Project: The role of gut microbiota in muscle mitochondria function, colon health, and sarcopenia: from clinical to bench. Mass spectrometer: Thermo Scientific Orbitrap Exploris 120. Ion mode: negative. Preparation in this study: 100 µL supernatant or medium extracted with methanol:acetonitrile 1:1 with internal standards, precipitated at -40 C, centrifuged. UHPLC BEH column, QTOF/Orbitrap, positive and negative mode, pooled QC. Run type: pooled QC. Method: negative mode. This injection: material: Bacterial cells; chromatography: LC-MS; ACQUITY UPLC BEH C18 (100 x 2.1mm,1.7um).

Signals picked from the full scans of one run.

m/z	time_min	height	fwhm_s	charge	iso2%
263.0	4.60	9.3e4	4	-	-
255.2	4.61	5.5e5	3	-	-
538.7	4.61	5.0e5	3	-	-
229.5	4.61	3.6e5	6	-	-
551.7	4.61	3.1e5	4	-	-
547.7	4.61	2.1e5	2	-	-
564.2	4.61	2.0e5	3	-	-
775.3	4.61	2.0e5	4	-	-
743.3	4.61	1.8e5	5	-	-
498.1	4.61	1.8e5	3	-	-
803.9	4.61	1.5e5	4	-	-
293.2	4.61	1.5e5	11	-	-
606.7	4.61	1.5e5	3	-	-
630.6	4.61	1.4e5	3	-	-
99.0	4.61	1.4e5	5	-	-
567.2	4.61	1.1e5	5	-	-
512.2	4.61	9.3e4	11	-	-
503.2	4.62	2.3e6	3	1	-
601.1	4.62	7.3e5	4	-	-
421.1	4.62	5.7e5	3	-	-
383.1	4.62	3.5e5	3	-	-
341.1	4.62	3.2e5	3	-	-
443.1	4.62	2.3e5	3	-	-
835.4	4.62	1.4e5	4	-	-
457.7	4.62	1.1e5	5	-	-
520.2	4.62	9.2e4	4	-	-
310.1	4.63	7.6e5	3	-	-
838.9	4.63	5.6e5	3	1	-
909.9	4.63	4.7e5	4	-	-
909.4	4.63	4.1e5	2	-	-
839.4	4.63	4.1e5	3	-	-
591.2	4.63	2.7e5	4	-	-
466.5	4.63	2.6e5	3	-	-
671.9	4.63	1.9e5	3	-	-
379.6	4.63	1.8e5	3	-	-
760.3	4.63	1.7e5	3	-	-
748.3	4.63	1.6e5	5	-	-
591.7	4.63	1.4e5	8	-	-
834.4	4.63	1.1e5	4	-	-
497.6	4.63	9.6e4	3	-	-
621.2	4.64	8.5e5	3	1	-
264.1	4.64	4.2e5	4	-	-
629.6	4.64	3.9e5	4	-	-
690.7	4.64	3.4e5	3	-	-
1008.4	4.64	2.7e5	3	-	-
652.2	4.64	2.6e5	4	-	-
691.2	4.64	2.1e5	4	-	-
630.1	4.64	2.1e5	4	-	-
333.1	4.64	1.3e5	3	-	-
511.7	4.64	1.1e5	5	-	-
511.2	4.64	1.1e5	9	-	-
521.2	4.64	1.0e5	4	-	-
785.3	4.64	9.2e4	4	-	-
598.7	4.64	8.8e4	4	-	-
616.2	4.64	7.4e4	6	-	-
1016.9	4.65	5.5e5	3	1	-
486.5	4.65	2.4e5	3	-	-
374.6	4.65	2.2e5	3	-	-
805.8	4.65	2.0e5	3	1	-
678.3	4.65	1.7e5	3	-	-
532.7	4.65	1.5e5	3	-	-
451.6	4.65	1.4e5	3	-	-
373.7	4.65	1.4e5	5	-	-
635.2	4.65	1.2e5	4	-	-
671.6	4.65	9.0e4	4	-	-
893.4	4.65	8.6e4	3	-	-
403.0	4.65	7.7e4	3	-	-
720.7	4.65	7.2e4	4	-	-
513.1	4.66	5.9e5	3	-	-
1017.4	4.66	4.8e5	3	-	-
374.1	4.66	4.7e5	3	-	-
677.6	4.66	2.8e5	3	-	-
519.2	4.66	2.8e5	3	-	-
749.3	4.66	2.6e5	3	-	-
468.1	4.66	2.4e5	2	-	-
661.2	4.66	1.4e5	4	-	-
877.4	4.66	1.3e5	3	-	-
626.3	4.66	8.2e4	3	-	-
747.3	4.66	8.2e4	3	-	-
569.7	4.67	8.1e5	3	-	-
704.3	4.67	7.9e5	4	-	-
351.6	4.67	7.8e5	3	1	-
843.8	4.67	5.4e5	3	1	28
844.3	4.67	5.1e5	3	-	-
814.8	4.67	4.4e5	5	1	-
815.3	4.67	4.3e5	3	1	-
255.2	4.67	4.1e5	14	-	-
698.6	4.67	2.9e5	3	-	-
704.7	4.67	2.6e5	6	-	-
698.3	4.67	2.5e5	3	1	-
802.0	4.67	2.3e5	3	-	-
489.6	4.67	2.1e5	2	-	-
1048.9	4.67	1.7e5	2	-	-
1048.4	4.67	1.6e5	3	-	-
698.9	4.67	1.5e5	4	-	-
665.2	4.67	1.4e5	4	-	-
733.8	4.67	1.2e5	3	1	-
695.7	4.67	1.2e5	3	-	-
706.3	4.67	1.1e5	11	-	-
690.3	4.67	8.8e4	7	-	-
963.5	4.67	8.2e4	3	-	-
715.3	4.67	8.1e4	5	-	-
659.7	4.67	7.7e4	5	-	-
635.7	4.67	7.6e4	7	-	-
570.2	4.69	4.2e5	4	-	-
1052.0	4.69	1.6e5	3	-	-
614.2	4.69	1.5e5	3	-	-
600.2	4.69	1.4e5	3	-	-
1051.5	4.69	1.3e5	3	-	-
614.7	4.69	1.1e5	3	-	-
887.3	4.69	1.0e5	3	-	-
767.8	4.69	1.0e5	4	-	-
789.3	4.69	8.6e4	4	-	-
759.3	4.69	8.3e4	6	-	-
578.7	4.70	2.3e6	3	1	-
579.2	4.70	1.0e6	3	-	-
704.6	4.70	9.4e5	3	-	-
1056.9	4.70	5.2e5	3	1	-
1057.4	4.70	5.0e5	3	-	-
704.9	4.70	3.8e5	3	-	-
352.1	4.70	3.5e5	4	-	-
878.4	4.70	3.0e5	3	1	-
631.2	4.70	2.5e5	3	1	-
656.2	4.70	2.2e5	5	-	-
878.8	4.70	2.1e5	3	-	-
692.2	4.70	2.0e5	5	-	-
984.8	4.70	2.0e5	3	1	-
985.3	4.70	1.9e5	4	-	-
692.7	4.70	1.5e5	3	-	-
776.3	4.70	1.3e5	7	-	-
858.3	4.70	1.1e5	3	-	-
846.3	4.70	9.6e4	4	-	-
656.9	4.70	9.4e4	4	-	-
866.3	4.70	9.3e4	7	-	-
854.8	4.71	6.0e5	3	1	-
730.9	4.71	5.1e5	3	-	-
855.3	4.71	4.4e5	3	-	-
705.2	4.71	2.3e5	5	-	-
821.9	4.71	2.1e5	3	-	-
821.4	4.71	2.1e5	3	1	-
1097.4	4.71	2.0e5	4	-	-
569.9	4.71	1.6e5	2	-	-
727.6	4.71	1.6e5	4	-	-
561.2	4.71	1.6e5	4	-	-
758.6	4.71	1.1e5	3	-	-
754.7	4.71	1.0e5	4	-	-
746.9	4.71	1.0e5	4	-	-
725.3	4.71	9.7e4	3	-	-
322.0	4.71	9.4e4	3	-	-
758.9	4.71	9.1e4	3	-	-
1029.9	4.71	8.6e4	3	-	-
824.8	4.71	7.3e4	6	-	-
731.2	4.72	4.0e5	3	-	-
731.6	4.72	2.6e5	3	-	-
515.3	4.72	2.4e5	3	1	-
965.4	4.72	2.1e5	3	1	-
758.3	4.72	1.8e5	4	-	-
643.6	4.72	1.8e5	2	-	-
643.2	4.72	1.4e5	5	-	-
631.7	4.72	1.4e5	3	-	-
959.4	4.72	1.3e5	5	-	-
643.9	4.72	1.1e5	3	-	-
683.2	4.72	1.0e5	9	-	-
683.6	4.72	7.2e4	5	-	-
619.2	4.73	6.7e5	3	-	-
894.8	4.73	1.7e5	3	-	-
654.2	4.73	1.4e5	3	-	-
864.3	4.73	1.0e5	3	-	-
205.0	4.73	9.5e4	10	-	-
754.3	4.73	8.6e4	3	-	-
618.7	4.74	9.6e5	3	1	-
863.8	4.74	1.5e5	3	-	-
895.3	4.74	1.1e5	3	-	-
677.3	4.74	9.3e4	5	-	-
291.1	4.75	9.5e4	5	-	-
405.1	4.76	6.2e5	4	-	-
314.9	4.76	1.5e5	3	-	-
827.3	4.78	7.4e4	7	-	-
717.3	4.80	2.6e5	9	-	-
402.2	4.80	8.8e4	3	-	-
870.9	4.80	8.8e4	4	-	-
619.3	4.81	2.1e6	7	1	-
347.2	4.81	1.6e6	4	1	-
156.1	4.81	1.2e6	5	-	-
161.1	4.81	6.6e5	6	-	-
271.1	4.81	6.5e5	9	-	-
317.1	4.81	5.5e5	7	1	-
217.1	4.81	4.3e5	6	1	-
967.5	4.81	4.0e5	5	1	-
283.3	4.81	2.8e5	3	1	-
554.3	4.81	2.4e5	4	1	-
497.3	4.81	1.3e5	3	-	-
178.0	4.81	1.1e5	22	-	-
256.2	4.81	8.8e4	7	-	-
1005.6	4.81	8.7e4	3	-	-
655.4	4.81	8.2e4	5	-	-
891.5	4.81	8.0e4	3	1	-
613.3	4.81	7.3e4	4	-	-
695.4	4.82	1.5e6	5	1	7
530.3	4.82	3.4e5	3	-	-
869.6	4.82	2.1e5	3	1	-
793.4	4.82	2.1e5	5	-	-
581.3	4.82	1.4e5	4	-	-
1141.6	4.82	1.2e5	4	1	-
160.1	4.82	1.2e5	49	-	-
717.4	4.82	1.1e5	7	-	-
918.5	4.82	9.8e4	3	-	-
267.1	4.82	7.5e4	11	-	-
1016.5	4.82	7.3e4	6	-	-
1065.5	4.83	1.4e5	6	-	-
75.0	4.84	3.6e5	48	-	-
815.4	4.84	1.8e5	5	-	-
281.2	4.84	1.1e5	7	-	-
692.3	4.84	7.8e4	3	-	-
177.0	4.85	1.2e6	47	-	-
101.0	4.85	1.1e6	38	-	-
469.2	4.85	2.7e5	7	1	-
543.3	4.85	1.1e5	7	-	-
445.2	4.86	9.6e5	9	1	-
369.2	4.86	5.4e5	7	-	-
159.0	4.86	2.9e5	13	-	-
165.0	4.86	2.4e5	9	-	-
891.4	4.86	1.8e5	6	-	-
316.1	4.86	1.6e5	8	-	-
233.1	4.86	1.1e5	10	-	-
250.1	4.86	9.4e4	8	-	-
940.5	4.86	8.7e4	4	-	-
543.2	4.87	8.1e5	7	1	-
195.1	4.87	6.8e5	9	1	10
565.2	4.87	3.3e5	7	-	-
128.0	4.87	2.8e5	61	-	-
292.1	4.87	2.7e5	6	-	-
167.0	4.87	2.4e5	13	1	-
641.3	4.87	2.2e5	7	-	-
341.2	4.87	2.1e5	5	-	-
327.2	4.87	2.1e5	7	-	-
117.0	4.87	2.1e5	9	-	-
548.3	4.87	1.7e5	3	-	-
487.2	4.87	1.6e5	4	-	-
739.3	4.87	1.6e5	5	1	-
266.1	4.87	1.5e5	10	-	-
667.4	4.87	1.3e5	3	-	-
202.1	4.87	1.3e5	11	-	-
278.1	4.87	1.2e5	6	-	-
815.3	4.87	8.8e4	10	-	-
243.1	4.87	8.3e4	6	-	-
94.0	4.87	8.1e4	34	-	-
212.1	4.87	7.9e4	8	-	-
493.3	4.87	7.7e4	3	-	-
483.3	4.87	7.6e4	2	-	-
319.1	4.89	1.2e6	5	1	-
179.1	4.89	9.7e5	11	-	-
133.0	4.89	9.5e5	14	-	-
154.1	4.89	7.7e5	6	-	-
325.2	4.89	5.5e5	5	1	-
227.1	4.89	4.7e5	5	-	-
176.1	4.89	4.3e5	9	-	-
405.1	4.89	2.3e5	10	-	-
280.1	4.89	2.1e5	9	-	-
641.1	4.89	2.1e5	6	-	-
369.1	4.89	1.6e5	9	-	-
224.2	4.89	1.2e5	7	-	-
203.1	4.89	1.2e5	7	-	-
220.1	4.89	9.8e4	12	-	-
913.4	4.89	8.9e4	8	-	-
837.2	4.89	8.3e4	7	-	-
718.3	4.89	7.4e4	11	-	-
161.0	4.90	7.2e5	5	1	-
293.1	4.90	4.3e5	6	-	-
239.0	4.90	2.4e5	11	-	-
313.1	4.90	2.1e5	5	-	-
143.0	4.90	2.1e5	13	-	-
118.1	4.90	1.9e5	19	-	-
663.1	4.90	1.8e5	7	-	-
241.1	4.90	9.7e4	5	-	-
489.2	4.90	8.5e4	6	-	-
323.1	4.90	8.1e4	5	-	-
391.0	4.91	2.9e5	9	-	-
265.1	4.91	2.6e5	9	-	-
104.0	4.91	2.2e5	9	-	-
98.0	4.91	2.1e5	39	-	-
144.1	4.91	1.2e5	13	-	-
413.0	4.91	9.6e4	4	-	-
211.1	4.91	8.8e4	9	-	-
187.1	4.91	7.5e4	13	-	-
293.1	4.92	3.7e5	12	-	-
309.2	4.92	3.0e5	10	-	-
283.3	4.92	2.5e5	21	1	-
467.0	4.92	1.4e5	9	-	-
246.0	4.92	8.3e4	10	-	-
194.9	4.93	4.7e5	36	-	-
255.2	4.93	4.6e5	64	1	-
112.0	4.93	3.9e5	25	-	-
159.0	4.93	2.3e5	15	-	-
297.2	4.93	9.0e4	19	-	-
148.0	4.93	8.2e4	10	-	-
176.9	4.94	3.9e5	23	-	-
685.1	4.94	9.4e4	6	-	-
511.0	4.94	8.8e4	15	-	-
587.0	4.94	7.7e4	9	-	-
489.0	4.95	1.3e5	11	-	-
185.1	4.96	8.5e4	39	-	-
386.3	4.96	8.5e4	14	-	-
90.0	4.97	3.6e5	46	-	-
281.2	5.00	1.0e5	7	-	-
384.2	5.01	1.9e5	3	-	-
482.2	5.01	1.0e5	3	-	-
134.1	5.01	8.4e4	20	-	-
314.9	5.02	1.4e5	21	-	-
565.2	5.02	7.6e4	4	-	-
412.2	5.03	9.2e4	3	-	-
413.0	5.03	8.4e4	11	-	-
161.0	5.05	6.9e5	9	-	-
281.2	5.05	8.2e4	5	-	-
102.0	5.05	7.4e4	51	-	-
193.0	5.09	9.8e5	25	-	-
435.2	5.09	1.1e5	4	-	-
161.0	5.10	6.1e5	11	-	-
124.0	5.11	4.0e5	49	-	-
198.9	5.11	1.5e5	28	-	-
295.0	5.12	2.2e6	8	-	-
176.0	5.12	1.5e5	5	-	-
373.0	5.14	4.3e5	5	-	-
239.0	5.14	1.3e5	5	-	-
194.0	5.15	9.5e4	17	-	-
385.0	5.17	1.5e5	10	-	-
281.2	5.17	8.5e4	3	-	-
247.0	5.18	1.1e5	16	-	-
291.1	5.19	2.1e5	10	-	-
330.9	5.19	8.3e4	13	-	-
100.0	5.19	8.1e4	44	-	-
373.0	5.20	8.9e5	3	1	-
294.0	5.20	7.5e5	18	-	-
254.9	5.20	2.4e5	19	-	-
235.9	5.20	7.7e4	14	-	-
252.9	5.21	4.6e5	13	1	-
172.0	5.21	2.5e5	18	-	-
372.0	5.21	2.3e5	14	-	-
260.9	5.21	7.8e4	21	-	-
190.0	5.22	1.8e6	22	-	-
312.9	5.22	2.2e5	12	-	-
156.1	5.22	8.2e4	5	-	-
174.9	5.23	1.5e6	15	-	-
234.9	5.23	7.3e5	15	1	-
337.0	5.23	1.8e5	19	-	-
215.1	5.23	1.4e5	20	-	-
171.0	5.23	1.0e5	31	-	-
269.2	5.23	7.4e4	29	-	-
281.2	5.23	7.3e4	28	-	-
373.0	5.24	8.1e5	10	-	-
502.9	5.24	7.3e4	9	-	-
307.1	5.25	1.5e5	3	-	-
327.2	5.25	9.7e4	4	-	-
176.1	5.27	2.9e5	23	-	-
239.0	5.27	1.8e5	5	-	-
283.0	5.27	8.9e4	21	-	-
283.3	5.30	2.0e5	7	-	-
237.0	5.30	1.5e5	20	-	-
188.1	5.30	9.2e4	26	-	-
315.0	5.32	1.7e5	20	-	-
307.2	5.32	1.2e5	9	-	-
132.0	5.33	5.1e5	23	-	-
293.2	5.33	1.9e5	19	-	-
327.2	5.33	1.2e5	10	-	-
292.1	5.33	1.1e5	3	-	-
335.9	5.36	9.7e4	20	-	-
155.0	5.38	3.7e5	45	1	-
232.9	5.42	1.2e5	22	-	-
227.1	5.42	9.6e4	21	-	-
292.1	5.43	1.0e5	5	-	-
336.9	5.44	2.9e5	20	1	-
197.0	5.44	1.5e5	19	-	-
327.2	5.45	1.1e5	8	-	-
301.0	5.45	8.8e4	19	-	-
208.9	5.45	7.3e4	23	-	-
418.9	5.53	9.7e4	26	1	19
160.1	5.57	7.3e4	21	-	-
106.0	5.60	1.6e5	5	-	-
283.3	5.69	1.8e5	21	-	-
256.2	5.96	7.4e4	12	-	-
